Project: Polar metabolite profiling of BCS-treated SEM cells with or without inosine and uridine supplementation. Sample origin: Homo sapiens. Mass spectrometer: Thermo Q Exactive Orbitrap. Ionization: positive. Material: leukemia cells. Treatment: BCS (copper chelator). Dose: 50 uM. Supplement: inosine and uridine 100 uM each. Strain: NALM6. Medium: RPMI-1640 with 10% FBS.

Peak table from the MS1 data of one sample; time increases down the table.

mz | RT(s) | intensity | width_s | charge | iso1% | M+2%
130.086 | 57 | 6.5e4 | 75 | - | - | -
127.050 | 57 | 5.9e4 | 13 | - | - | -
228.159 | 57 | 5.4e4 | 32 | - | - | -
338.157 | 57 | 5.3e4 | 10 | - | - | -
551.171 | 57 | 5.3e4 | 8 | - | - | -
121.101 | 57 | 5.1e4 | 16 | - | - | -
163.050 | 58 | 5.2e4 | 16 | - | - | -
158.081 | 58 | 5.0e4 | 6 | - | - | -
162.091 | 59 | 6.3e4 | 24 | - | - | -
398.178 | 59 | 5.8e4 | 8 | - | - | -
370.279 | 60 | 7.0e4 | 45 | - | - | -
160.097 | 60 | 7.0e4 | 50 | - | - | -
476.306 | 60 | 6.8e4 | 47 | - | - | -
191.164 | 60 | 6.0e4 | 10 | - | - | -
306.300 | 60 | 5.5e4 | 7 | - | - | -
182.118 | 60 | 5.2e4 | 8 | - | - | -
258.170 | 62 | 6.7e4 | 59 | - | - | -
548.229 | 62 | 5.8e4 | 7 | - | - | -
279.251 | 62 | 5.1e4 | 31 | - | - | -
85.076 | 64 | 1.7e5 | 6 | - | - | -
237.169 | 64 | 8.7e4 | 78 | - | - | -
483.408 | 64 | 5.0e4 | 6 | - | - | -
344.227 | 65 | 1.3e5 | 48 | - | - | -
283.175 | 65 | 1.1e5 | 93 | - | - | -
577.413 | 65 | 9.0e4 | 91 | - | - | -
81.070 | 65 | 5.7e4 | 44 | - | - | -
313.284 | 65 | 5.3e4 | 11 | - | - | -
253.216 | 66 | 7.2e4 | 53 | - | - | -
277.179 | 66 | 5.9e4 | 19 | - | - | -
343.153 | 66 | 5.1e4 | 7 | - | - | -
278.247 | 68 | 2.7e5 | 54 | - | - | -
752.512 | 68 | 1.1e5 | 66 | - | - | -
169.086 | 68 | 9.3e4 | 94 | - | - | -
88.112 | 68 | 8.9e4 | 98 | - | - | -
115.075 | 68 | 6.6e4 | 48 | - | - | -
179.107 | 68 | 5.7e4 | 16 | - | - | -
383.217 | 69 | 6.3e4 | 12 | - | - | -
195.138 | 70 | 7.9e4 | 57 | - | - | -
565.566 | 70 | 7.7e4 | 90 | - | - | -
319.284 | 70 | 5.6e4 | 37 | - | - | -
212.201 | 70 | 5.6e4 | 24 | - | - | -
338.157 | 70 | 5.6e4 | 29 | - | - | -
440.943 | 70 | 5.2e4 | 30 | - | - | -
288.253 | 70 | 5.1e4 | 16 | - | - | -
127.050 | 70 | 5.1e4 | 31 | - | - | -
89.060 | 70 | 5.0e4 | 14 | - | - | -
306.300 | 70 | 5.0e4 | 12 | - | - | -
548.229 | 71 | 6.3e4 | 11 | - | - | -
518.257 | 71 | 5.6e4 | 12 | - | - | -
141.066 | 71 | 5.4e4 | 14 | - | - | -
520.332 | 71 | 4.9e4 | 23 | - | - | -
156.102 | 72 | 9.5e4 | 99 | - | - | -
293.195 | 72 | 5.9e4 | 67 | - | - | -
152.047 | 74 | 9.4e4 | 98 | - | - | -
260.185 | 74 | 6.4e4 | 80 | - | - | -
377.325 | 74 | 6.3e4 | 61 | - | - | -
437.373 | 74 | 6.1e4 | 38 | - | - | -
556.441 | 74 | 5.6e4 | 37 | - | - | -
439.381 | 75 | 5.5e4 | 54 | - | - | -
416.263 | 75 | 4.9e4 | 18 | - | - | -
214.144 | 75 | 4.9e4 | 8 | - | - | -
200.128 | 76 | 7.2e4 | 81 | - | - | -
224.164 | 76 | 5.9e4 | 8 | - | - | -
297.242 | 76 | 5.9e4 | 50 | - | - | -
658.508 | 76 | 5.8e4 | 32 | - | - | -
489.361 | 77 | 6.8e4 | 51 | - | - | -
101.060 | 77 | 6.6e4 | 84 | - | - | -
720.587 | 77 | 5.6e4 | 18 | - | - | -
354.248 | 78 | 7.4e4 | 49 | - | - | -
366.320 | 78 | 5.6e4 | 6 | - | - | -
328.175 | 78 | 4.9e4 | 11 | - | - | -
367.268 | 80 | 6.2e4 | 13 | - | - | -
294.206 | 80 | 5.1e4 | 14 | - | - | -
216.159 | 81 | 8.3e4 | 93 | - | - | -
127.112 | 81 | 5.7e4 | 37 | - | - | -
228.159 | 81 | 5.2e4 | 19 | - | - | -
158.117 | 82 | 8.6e4 | 97 | - | - | -
152.034 | 82 | 7.9e4 | 78 | - | - | -
83.085 | 82 | 7.7e4 | 80 | - | - | -
257.222 | 82 | 5.6e4 | 19 | - | - | -
198.112 | 82 | 5.4e4 | 29 | - | - | -
386.326 | 82 | 5.3e4 | 16 | - | - | -
196.126 | 83 | 7.3e4 | 59 | - | - | -
522.252 | 83 | 7.1e4 | 82 | - | - | -
384.310 | 83 | 5.9e4 | 30 | - | - | -
398.178 | 83 | 5.6e4 | 11 | - | - | -
117.102 | 83 | 5.5e4 | 14 | - | - | -
98.071 | 84 | 1.9e5 | 8 | - | - | -
621.439 | 84 | 9.1e4 | 93 | - | - | -
73.076 | 84 | 6.7e4 | 7 | - | - | -
197.117 | 84 | 6.4e4 | 19 | - | - | -
99.055 | 84 | 6.3e4 | 53 | - | - | -
113.071 | 84 | 5.8e4 | 16 | - | - | -
184.073 | 84 | 5.8e4 | 10 | - | - | -
769.554 | 84 | 5.3e4 | 6 | - | - | -
254.121 | 84 | 5.1e4 | 14 | - | - | -
682.421 | 84 | 5.0e4 | 7 | - | - | -
239.128 | 87 | 7.9e4 | 87 | - | - | -
167.107 | 87 | 6.9e4 | 88 | - | - | -
98.984 | 87 | 6.7e4 | 19 | - | - | -
139.112 | 87 | 6.2e4 | 82 | - | - | -
651.470 | 87 | 6.1e4 | 33 | - | - | -
844.434 | 88 | 8.3e4 | 86 | - | - | -
170.081 | 88 | 6.5e4 | 16 | - | - | -
144.138 | 88 | 6.4e4 | 45 | - | - | -
186.112 | 88 | 5.8e4 | 19 | - | - | -
179.143 | 88 | 5.2e4 | 41 | - | - | -
85.076 | 89 | 6.0e5 | 8 | - | - | -
103.086 | 89 | 2.5e5 | 7 | - | - | -
119.081 | 89 | 1.3e5 | 7 | - | - | -
81.045 | 89 | 9.9e4 | 90 | - | - | -
533.388 | 89 | 8.8e4 | 95 | - | - | -
752.404 | 89 | 5.6e4 | 30 | - | - | -
298.127 | 89 | 5.5e4 | 31 | - | - | -
101.071 | 90 | 1.5e5 | 11 | - | - | -
193.122 | 90 | 6.4e4 | 35 | - | - | -
709.514 | 90 | 5.7e4 | 23 | - | - | -
125.096 | 90 | 5.0e4 | 10 | - | - | -
449.337 | 90 | 4.9e4 | 13 | - | - | -
445.977 | 92 | 8.0e4 | 92 | - | - | -
100.076 | 92 | 7.3e4 | 49 | - | - | -
164.067 | 92 | 5.2e4 | 12 | - | - | -
280.100 | 93 | 1.3e5 | 90 | - | - | -
135.101 | 93 | 9.2e4 | 93 | - | - | -
162.091 | 93 | 5.6e4 | 14 | - | - | -
648.404 | 93 | 5.4e4 | 42 | - | - | -
398.178 | 94 | 6.7e4 | 8 | - | - | -
226.159 | 94 | 6.2e4 | 17 | - | - | -
306.300 | 94 | 5.5e4 | 14 | - | - | -
384.295 | 95 | 1.0e5 | 99 | - | - | -
291.252 | 95 | 9.4e4 | 92 | - | - | -
368.263 | 95 | 8.0e4 | 91 | - | - | -
158.081 | 95 | 5.7e4 | 17 | - | - | -
308.294 | 95 | 5.1e4 | 6 | - | - | -
85.076 | 96 | 3.5e5 | 7 | - | - | -
193.143 | 96 | 8.8e4 | 82 | - | - | -
188.128 | 96 | 8.2e4 | 84 | - | - | -
343.187 | 96 | 7.0e4 | 68 | - | - | -
489.361 | 96 | 6.1e4 | 18 | - | - | -
367.268 | 96 | 5.9e4 | 10 | - | - | -
326.305 | 96 | 5.9e4 | 55 | - | - | -
648.506 | 96 | 4.9e4 | 12 | - | - | -
279.250 | 96 | 4.9e4 | 6 | - | - | -
71.939 | 98 | 8.7e5 | 38 | - | - | -
328.295 | 99 | 1.2e5 | 44 | - | - | -
150.112 | 99 | 7.2e4 | 60 | - | - | -
211.096 | 99 | 6.9e4 | 29 | - | - | -
240.152 | 99 | 6.7e4 | 63 | - | - | -
403.118 | 99 | 6.7e4 | 27 | - | - | -
158.190 | 99 | 5.5e4 | 5 | - | - | -
445.177 | 100 | 8.9e4 | 94 | - | - | -
614.481 | 100 | 7.6e4 | 90 | - | - | -
403.232 | 100 | 7.0e4 | 44 | - | - | -
538.195 | 100 | 6.3e4 | 18 | - | - | -
223.096 | 100 | 5.3e4 | 8 | - | - | -
283.190 | 101 | 7.0e4 | 50 | - | - | -
270.115 | 101 | 6.6e4 | 27 | - | - | -
708.484 | 102 | 1.1e5 | 72 | - | - | -
570.457 | 102 | 1.0e5 | 99 | - | - | -
241.154 | 102 | 8.4e4 | 91 | - | - | -
619.441 | 102 | 7.8e4 | 87 | - | - | -
642.602 | 105 | 1.3e5 | 7 | - | - | -
385.273 | 106 | 1.1e6 | 9 | 1 | 28 | -
339.289 | 106 | 8.0e5 | 16 | - | - | -
884.543 | 106 | 6.4e5 | 8 | 1 | 89 | -
577.518 | 106 | 6.3e5 | 16 | 1 | 46 | -
886.553 | 106 | 5.5e5 | 12 | - | - | -
387.289 | 106 | 2.3e5 | 5 | - | - | -
605.550 | 106 | 2.3e5 | 5 | - | - | -
84.620 | 107 | 5.1e5 | 3 | - | - | -
902.392 | 108 | 5.5e5 | 7 | - | - | -
860.593 | 108 | 3.4e5 | 6 | - | - | -
885.365 | 108 | 3.3e5 | 5 | - | - | -
603.534 | 108 | 3.0e5 | 6 | - | - | -
889.574 | 108 | 2.8e5 | 6 | - | - | -
899.101 | 109 | 6.7e5 | 10 | - | - | -
802.551 | 109 | 5.6e5 | 12 | 2 | 118 | -
839.080 | 109 | 4.5e5 | 7 | - | - | -
644.107 | 109 | 4.4e5 | 7 | - | - | -
619.753 | 109 | 4.0e5 | 6 | 3 | 84 | -
853.095 | 109 | 3.9e5 | 6 | - | - | -
634.763 | 109 | 3.9e5 | 7 | - | - | -
841.573 | 109 | 3.8e5 | 9 | - | - | -
625.518 | 110 | 9.0e5 | 18 | - | - | -
676.301 | 110 | 8.8e5 | 15 | - | - | -
903.574 | 110 | 8.2e5 | 17 | - | - | -
824.565 | 110 | 7.5e5 | 9 | 2 | 81 | -
846.576 | 110 | 6.7e5 | 7 | 2 | 116 | -
658.291 | 110 | 6.3e5 | 11 | - | - | -
789.035 | 110 | 5.7e5 | 8 | - | - | -
717.485 | 110 | 5.5e5 | 6 | - | - | -
891.104 | 110 | 5.0e5 | 7 | - | - | -
574.710 | 110 | 5.0e5 | 7 | - | - | -
589.386 | 110 | 4.8e5 | 7 | - | - | -
744.509 | 110 | 4.5e5 | 8 | - | - | -
618.401 | 112 | 8.0e5 | 16 | - | - | -
876.588 | 112 | 7.5e5 | 17 | 2 | 113 | -
804.553 | 112 | 6.9e5 | 21 | - | - | -
813.542 | 112 | 6.8e5 | 20 | - | - | -
811.049 | 112 | 6.4e5 | 14 | - | - | -
792.023 | 112 | 6.1e5 | 11 | - | - | -
874.609 | 112 | 5.8e5 | 6 | - | - | -
858.601 | 112 | 5.0e5 | 16 | - | - | -
672.271 | 112 | 4.4e5 | 5 | - | - | -
641.752 | 112 | 3.9e5 | 7 | - | - | -
649.439 | 112 | 3.4e5 | 7 | - | - | -
747.498 | 113 | 7.1e5 | 9 | - | - | -
764.555 | 113 | 7.1e5 | 18 | - | - | -
760.509 | 113 | 6.8e5 | 16 | - | - | -
568.376 | 113 | 5.9e5 | 10 | 3 | 79 | -
839.630 | 113 | 5.8e5 | 15 | - | - | -
896.621 | 113 | 5.7e5 | 10 | - | - | -
769.508 | 113 | 5.4e5 | 9 | - | - | -
569.695 | 113 | 5.3e5 | 10 | - | - | -
783.526 | 113 | 5.1e5 | 7 | - | - | -
912.616 | 113 | 4.9e5 | 8 | - | - | -
801.497 | 114 | 1.1e6 | 25 | - | - | -
683.937 | 114 | 9.2e5 | 28 | - | - | -
843.545 | 114 | 9.2e5 | 16 | 2 | 103 | -
667.442 | 114 | 8.8e5 | 22 | - | - | -
865.558 | 114 | 8.8e5 | 16 | - | - | -
823.511 | 114 | 8.7e5 | 18 | 2 | 91 | -
794.002 | 114 | 8.6e5 | 17 | 2 | 68 | -
342.190 | 114 | 8.5e5 | 21 | - | - | -
939.596 | 114 | 8.3e5 | 14 | - | - | -
686.430 | 114 | 7.8e5 | 24 | - | - | -
583.386 | 114 | 7.1e5 | 10 | - | - | -
859.539 | 114 | 6.8e5 | 10 | - | - | -
598.061 | 114 | 6.7e5 | 11 | - | - | -
84.396 | 114 | 6.4e5 | 29 | - | - | -
845.523 | 114 | 6.2e5 | 16 | 2 | 101 | -
868.590 | 114 | 6.0e5 | 10 | 2 | 96 | -
87.063 | 114 | 5.6e5 | 19 | - | - | -
888.074 | 114 | 5.4e5 | 8 | - | - | -
530.351 | 114 | 5.4e5 | 13 | - | - | -
676.768 | 114 | 4.8e5 | 8 | - | - | -
587.387 | 115 | 1.1e6 | 18 | 2 | 68 | -
787.526 | 115 | 1.1e6 | 19 | - | - | -
774.483 | 115 | 1.0e6 | 17 | - | - | -
299.161 | 115 | 1.0e6 | 19 | - | - | -
625.394 | 115 | 1.0e6 | 14 | - | - | -
815.515 | 115 | 1.0e6 | 21 | 2 | 87 | -
875.575 | 115 | 1.0e6 | 22 | - | - | -
856.583 | 115 | 9.9e5 | 25 | - | - | -
818.605 | 115 | 9.6e5 | 25 | 1 | 53 | -
446.303 | 115 | 9.3e5 | 24 | 2 | 74 | -
780.588 | 115 | 8.5e5 | 25 | - | - | -
833.063 | 115 | 8.5e5 | 13 | - | - | -
840.569 | 115 | 8.0e5 | 28 | - | - | -
743.497 | 115 | 7.2e5 | 22 | - | - | -
647.752 | 115 | 6.6e5 | 9 | - | - | -
821.622 | 115 | 6.6e5 | 15 | - | - | -
622.407 | 115 | 6.1e5 | 13 | - | - | -
920.610 | 115 | 5.3e5 | 9 | - | - | -
754.569 | 115 | 4.9e5 | 13 | - | - | -
89.842 | 116 | 1.0e6 | 25 | - | - | -
779.987 | 116 | 1.0e6 | 24 | - | - | -
400.253 | 116 | 9.8e5 | 26 | - | - | -
661.423 | 116 | 9.7e5 | 23 | 2 | 79 | -
647.909 | 116 | 9.1e5 | 25 | - | - | -
125.000 | 116 | 8.8e5 | 34 | - | - | -
639.410 | 116 | 8.7e5 | 19 | - | - | -
818.509 | 116 | 8.5e5 | 17 | - | - | -
812.544 | 116 | 7.9e5 | 26 | - | - | -
789.544 | 116 | 7.6e5 | 18 | - | - | -
578.382 | 116 | 7.5e5 | 22 | - | - | -
617.396 | 116 | 7.3e5 | 9 | - | - | -
708.542 | 116 | 6.7e5 | 14 | - | - | -
646.435 | 116 | 6.6e5 | 13 | - | - | -
81.505 | 116 | 6.1e5 | 29 | - | - | -
462.298 | 116 | 6.0e5 | 13 | - | - | -
690.539 | 116 | 6.0e5 | 16 | - | - | -
846.538 | 116 | 5.7e5 | 15 | - | - | -
440.285 | 116 | 5.6e5 | 5 | - | - | -
898.600 | 116 | 5.6e5 | 13 | - | - | -
827.550 | 116 | 5.6e5 | 11 | - | - | -
520.339 | 116 | 5.4e5 | 9 | - | - | -
612.401 | 116 | 5.4e5 | 13 | - | - | -
90.066 | 117 | 1.0e6 | 29 | - | - | -
87.511 | 117 | 1.0e6 | 26 | - | - | -
650.437 | 117 | 9.8e5 | 21 | - | - | -
822.035 | 117 | 9.8e5 | 23 | 2 | 86 | -
802.000 | 117 | 9.1e5 | 17 | 2 | 78 | -
468.818 | 117 | 8.7e5 | 23 | - | - | -
530.288 | 117 | 8.5e5 | 19 | - | - | -
730.458 | 117 | 8.2e5 | 23 | - | - | -
583.051 | 117 | 7.9e5 | 13 | - | - | -
553.702 | 117 | 7.0e5 | 13 | - | - | -
633.077 | 117 | 6.7e5 | 17 | - | - | -
805.536 | 117 | 6.4e5 | 16 | - | - | -
645.428 | 117 | 6.2e5 | 13 | - | - | -
565.373 | 117 | 6.1e5 | 11 | - | - | -
692.556 | 117 | 5.7e5 | 19 | - | - | -
584.705 | 117 | 5.6e5 | 10 | - | - | -
89.953 | 117 | 5.5e5 | 16 | - | - | -
90.177 | 117 | 5.3e5 | 16 | - | - | -
87.175 | 117 | 5.3e5 | 16 | - | - | -
78.174 | 118 | 1.0e6 | 23 | - | - | -
820.619 | 118 | 8.6e5 | 30 | - | - | -
800.613 | 118 | 7.9e5 | 39 | - | - | -
470.332 | 118 | 5.5e5 | 18 | - | - | -
115.075 | 118 | 5.5e5 | 31 | - | - | -
716.521 | 118 | 5.0e5 | 31 | - | - | -
675.541 | 120 | 1.0e6 | 23 | - | - | -
586.697 | 120 | 1.0e6 | 26 | - | - | -
556.368 | 120 | 9.1e5 | 25 | 2 | 65 | -
748.525 | 120 | 9.0e5 | 29 | 1 | 61 | -
84.507 | 120 | 8.7e5 | 36 | - | - | -
658.473 | 120 | 8.7e5 | 25 | - | - | -
772.618 | 120 | 7.8e5 | 33 | - | - | -
530.016 | 120 | 7.5e5 | 24 | - | - | -
538.520 | 120 | 7.1e5 | 24 | - | - | -
426.305 | 120 | 6.7e5 | 24 | - | - | -
742.535 | 120 | 6.2e5 | 38 | - | - | -
667.943 | 120 | 6.1e5 | 16 | - | - | -
778.570 | 120 | 5.5e5 | 48 | - | - | -
738.540 | 120 | 4.9e5 | 11 | - | - | -
462.966 | 121 | 1.0e6 | 21 | - | - | -
343.187 | 121 | 9.8e5 | 25 | - | - | -
512.845 | 121 | 9.2e5 | 23 | - | - | -
862.533 | 121 | 7.0e5 | 14 | - | - | -
435.315 | 121 | 7.0e5 | 22 | - | - | -
761.514 | 121 | 6.4e5 | 21 | - | - | -
758.486 | 121 | 6.3e5 | 15 | - | - | -
963.626 | 121 | 6.1e5 | 13 | - | - | -
878.604 | 121 | 5.6e5 | 13 | - | - | -
81.618 | 121 | 5.4e5 | 23 | - | - | -
746.526 | 122 | 1.1e6 | 24 | - | - | -
557.680 | 122 | 1.1e6 | 21 | - | - | -
689.557 | 122 | 9.6e5 | 18 | - | - | -
919.601 | 122 | 9.0e5 | 24 | - | - | -
870.521 | 122 | 8.8e5 | 23 | - | - | -
742.572 | 122 | 7.8e5 | 25 | - | - | -
771.568 | 122 | 7.6e5 | 38 | - | - | -
614.446 | 122 | 6.8e5 | 19 | - | - | -
87.623 | 122 | 6.5e5 | 33 | - | - | -
822.634 | 122 | 5.5e5 | 18 | - | - | -
751.543 | 123 | 1.1e6 | 41 | - | - | -
509.814 | 123 | 6.9e5 | 19 | - | - | -
601.038 | 123 | 6.4e5 | 22 | 3 | 119 | -
787.664 | 123 | 4.8e5 | 26 | - | - | -
629.886 | 124 | 9.6e5 | 22 | - | - | -
811.666 | 124 | 8.0e5 | 32 | - | - | -
828.516 | 124 | 7.5e5 | 16 | - | - | -
502.041 | 124 | 6.1e5 | 15 | - | - | -
785.648 | 124 | 4.8e5 | 18 | - | - | -
379.750 | 125 | 8.9e5 | 18 | - | - | -
572.334 | 125 | 8.8e5 | 18 | - | - | -
607.874 | 125 | 6.9e5 | 24 | - | - | -
764.600 | 125 | 5.3e5 | 17 | - | - | -
423.274 | 126 | 1.0e6 | 18 | - | - | -
956.561 | 126 | 9.5e5 | 16 | - | - | -
739.951 | 126 | 9.1e5 | 21 | - | - | -
698.956 | 126 | 8.7e5 | 24 | - | - | -
272.222 | 126 | 7.3e5 | 10 | - | - | -
412.745 | 126 | 6.2e5 | 14 | - | - | -
254.211 | 126 | 6.2e5 | 17 | - | - | -
522.356 | 126 | 5.0e5 | 23 | - | - | -
771.605 | 126 | 4.2e5 | 14 | - | - | -
528.329 | 128 | 1.0e6 | 24 | - | - | -
384.295 | 128 | 1.0e6 | 24 | - | - | -
393.158 | 128 | 8.1e5 | 23 | - | - | -
531.325 | 128 | 8.0e5 | 26 | - | - | -
731.604 | 128 | 6.2e5 | 9 | - | - | -
368.263 | 128 | 5.2e5 | 15 | - | - | -
81.825 | 128 | 4.6e5 | 11 | - | - | -
673.911 | 129 | 1.1e6 | 21 | - | - | -
454.283 | 129 | 9.1e5 | 8 | - | - | -
445.288 | 129 | 6.7e5 | 20 | - | - | -
74.711 | 129 | 6.4e5 | 19 | - | - | -
163.148 | 129 | 6.3e5 | 18 | - | - | -
277.200 | 129 | 6.1e5 | 20 | - | - | -
72.265 | 129 | 5.7e5 | 20 | - | - | -
367.268 | 129 | 5.6e5 | 11 | - | - | -
240.196 | 129 | 5.0e5 | 6 | - | - | -
294.227 | 129 | 5.0e5 | 13 | - | - | -
331.002 | 129 | 4.1e5 | 7 | - | - | -
474.291 | 130 | 1.1e6 | 17 | 2 | 54 | -
370.279 | 130 | 7.9e5 | 20 | - | - | -
352.132 | 130 | 6.8e5 | 14 | - | - | -
181.159 | 130 | 6.1e5 | 11 | - | - | -
258.206 | 130 | 5.2e5 | 10 | - | - | -
749.528 | 130 | 4.8e5 | 7 | - | - | -
484.302 | 131 | 8.4e5 | 20 | - | - | -
315.122 | 131 | 7.8e5 | 20 | - | - | -
401.763 | 131 | 6.4e5 | 16 | - | - | -
586.362 | 132 | 1.1e6 | 24 | - | - | -
390.732 | 132 | 1.1e6 | 18 | - | - | -
357.087 | 132 | 9.4e5 | 18 | - | - | -
472.063 | 132 | 7.5e5 | 17 | - | - | -
76.933 | 132 | 6.2e5 | 17 | - | - | -
276.195 | 132 | 6.2e5 | 56 | - | - | -
326.253 | 132 | 5.7e5 | 15 | - | - | -
332.149 | 132 | 5.5e5 | 15 | - | - | -
460.203 | 132 | 5.3e5 | 69 | - | - | -
225.148 | 132 | 4.4e5 | 13 | - | - | -
72.041 | 133 | 7.1e5 | 17 | - | - | -
239.128 | 133 | 6.0e5 | 18 | - | - | -
348.064 | 133 | 5.6e5 | 8 | - | - | -
205.086 | 133 | 5.2e5 | 56 | - | - | -
